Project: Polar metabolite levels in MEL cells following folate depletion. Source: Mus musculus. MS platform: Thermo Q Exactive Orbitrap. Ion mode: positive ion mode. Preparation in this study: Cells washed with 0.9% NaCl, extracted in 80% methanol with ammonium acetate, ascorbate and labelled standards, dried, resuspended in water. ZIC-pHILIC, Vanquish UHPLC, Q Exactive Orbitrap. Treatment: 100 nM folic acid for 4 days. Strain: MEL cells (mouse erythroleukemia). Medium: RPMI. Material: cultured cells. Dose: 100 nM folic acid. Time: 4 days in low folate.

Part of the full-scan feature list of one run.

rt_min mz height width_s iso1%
1.77 511.326 1.2e5 4 -
1.77 392.254 3.8e5 7 -
1.77 472.340 7.6e4 10 35
1.79 327.007 7.8e5 10 -
1.79 601.335 7.1e5 17 -
1.79 464.431 6.3e5 20 -
1.79 700.526 5.1e5 24 -
1.79 356.352 4.9e5 23 13
1.79 753.560 3.9e5 30 -
1.79 460.269 3.9e5 16 -
1.79 488.358 3.7e5 10 -
1.79 409.280 3.5e5 7 8
1.79 363.310 3.4e5 14 14
1.79 764.596 3.3e5 13 -
1.79 378.265 2.4e5 11 -
1.79 450.415 2.2e5 10 -
1.79 432.250 2.2e5 7 -
1.79 468.388 2.2e5 7 -
1.79 393.312 2.0e5 10 -
1.79 424.305 1.9e5 6 -
1.79 287.148 1.8e5 7 -
1.79 294.206 1.8e5 4 -
1.79 313.273 1.7e5 4 -
1.79 399.394 1.7e5 10 -
1.79 358.200 1.6e5 17 -
1.79 465.343 1.6e5 4 -
1.79 484.384 1.4e5 4 -
1.79 299.138 1.4e5 3 -
1.79 376.059 1.4e5 7 -
1.79 317.304 1.3e5 9 -
1.80 374.062 5.0e5 10 -
1.80 524.298 3.1e5 11 15
1.80 393.306 1.1e5 10 -
1.80 451.281 6.8e4 20 -
1.82 585.270 7.3e5 14 40
1.82 550.387 6.7e5 20 -
1.82 392.345 5.0e5 17 -
1.82 785.650 4.7e5 32 -
1.82 372.065 4.5e5 11 -
1.82 344.219 3.6e5 10 -
